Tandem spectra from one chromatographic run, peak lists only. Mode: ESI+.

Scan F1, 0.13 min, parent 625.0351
mz,intensity
540.0071,10
558.0157,4
622.0285,100
623.0320,18

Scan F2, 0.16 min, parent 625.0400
mz,intensity
477.9889,5
540.0059,12
558.0177,4
622.0291,100
623.0319,18

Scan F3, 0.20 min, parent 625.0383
mz,intensity
477.9899,5
540.0062,13
558.0178,4
622.0290,100
623.0315,19

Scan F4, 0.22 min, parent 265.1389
mz,intensity
81.0454,11
98.9752,11
122.0712,100
123.0735,5
144.0480,33
145.0504,7

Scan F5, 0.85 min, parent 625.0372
mz,intensity
477.9904,4
540.0063,12
558.0155,4
622.0285,100
623.0317,20

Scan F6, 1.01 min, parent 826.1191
mz,intensity
188.0687,43
189.0699,12
205.0984,13
622.0305,100
623.0309,11
624.0336,5

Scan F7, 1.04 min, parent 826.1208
mz,intensity
188.0700,25
189.0718,6
205.0959,14
540.0056,5
621.9566,5
622.0286,100
623.0329,16

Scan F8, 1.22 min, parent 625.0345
mz,intensity
477.9897,5
540.0060,12
622.0291,100
623.0322,19

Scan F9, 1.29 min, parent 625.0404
mz,intensity
477.9901,4
540.0063,11
622.0285,100
623.0309,19

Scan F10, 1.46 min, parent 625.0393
mz,intensity
477.9897,4
540.0060,10
622.0291,100
623.0320,19

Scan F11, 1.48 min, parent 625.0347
mz,intensity
477.9890,4
540.0064,11
622.0290,100
623.0319,19

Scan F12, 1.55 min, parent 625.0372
mz,intensity
540.0069,10
622.0286,100
623.0314,19

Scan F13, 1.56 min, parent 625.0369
mz,intensity
477.9895,5
540.0062,11
622.0292,100
623.0316,21

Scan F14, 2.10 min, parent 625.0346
mz,intensity
477.9889,5
540.0065,13
558.0167,5
622.0285,100
623.0322,19

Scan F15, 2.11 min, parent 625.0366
mz,intensity
477.9899,4
540.0061,12
622.0289,100
623.0317,20

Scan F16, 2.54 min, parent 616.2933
mz,intensity
86.0979,11
172.0708,19
217.1187,84
218.1151,11
242.0786,13
245.9344,10
269.0853,11
287.0975,45
288.1030,20
329.9573,12
331.9561,16
351.9549,12
384.7861,10
393.9743,24
395.9635,14
413.9818,17
415.9693,16
455.9915,36
475.9899,24
477.9851,61
540.0084,100
558.0182,33

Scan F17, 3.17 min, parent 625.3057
mz,intensity
477.9898,4
540.0065,12
558.0182,4
622.0290,100
623.0328,28

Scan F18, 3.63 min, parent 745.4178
mz,intensity
244.0851,3
247.1049,3
470.1984,3
745.4215,100

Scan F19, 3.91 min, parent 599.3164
mz,intensity
126.0214,28
159.1187,4
199.1475,5
208.0638,23
209.1336,11
211.1495,4
213.1625,8
227.1406,17
228.1454,7
229.1582,8
241.1948,5
319.2413,33
320.2450,9
337.2529,70
338.2537,19
339.2527,5
462.2667,100
463.2708,66
464.2689,15
465.2719,6
480.2788,8
481.2786,5

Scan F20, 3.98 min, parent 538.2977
mz,intensity
84.0825,5
147.1148,9
501.3732,7
538.2939,100

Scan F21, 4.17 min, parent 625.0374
mz,intensity
540.0063,12
622.0292,100
623.0321,20

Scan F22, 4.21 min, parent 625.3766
mz,intensity
477.9889,5
540.0046,12
622.0284,100
623.0319,27

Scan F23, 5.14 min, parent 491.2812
mz,intensity
199.1507,3
433.2763,14
491.2832,100

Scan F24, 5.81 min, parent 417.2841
mz,intensity
107.0864,4
119.0855,51
120.0891,6
135.0790,5
417.2831,100

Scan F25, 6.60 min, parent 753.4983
mz,intensity
753.4984,100

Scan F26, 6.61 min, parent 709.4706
mz,intensity
709.3315,1
709.4724,100

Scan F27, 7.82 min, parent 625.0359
mz,intensity
477.9901,5
540.0055,12
622.0288,100
623.0319,20

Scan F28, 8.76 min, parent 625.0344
mz,intensity
540.0055,11
622.0293,100
623.0319,19

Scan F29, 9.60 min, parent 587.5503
mz,intensity
558.0212,4
587.5491,100

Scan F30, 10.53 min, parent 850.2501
mz,intensity
149.0451,7
223.0643,26
224.0655,9
239.0904,7
266.9999,11
281.0507,18
285.0100,13
297.0807,11
299.0644,19
300.0655,11
341.0214,15
342.0197,7
355.0701,100
356.0720,53
357.0696,21
359.0282,41
371.1020,22
372.1021,13
373.0999,11
429.0887,45
430.0889,14
445.1259,8

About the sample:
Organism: Mus musculus
Acquired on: maXis
Study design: Mice expressing Cre in ChAT or TH neurons were given DREADD stimulation or control injections, and fecal pellets (before and after injection) and cecal content were profiled by metabolomics. The design compares activated versus control mice, across time and gut site.
Sample: method: C18 UHPLC maXis positive; latitude and longitude as deposited: 34.15 N, 118.14 W; material: cecal content; treatment: control (no stimulation); extract: 50% methanol; time: post-injection day 10; genotype: ChAT-Cre
Data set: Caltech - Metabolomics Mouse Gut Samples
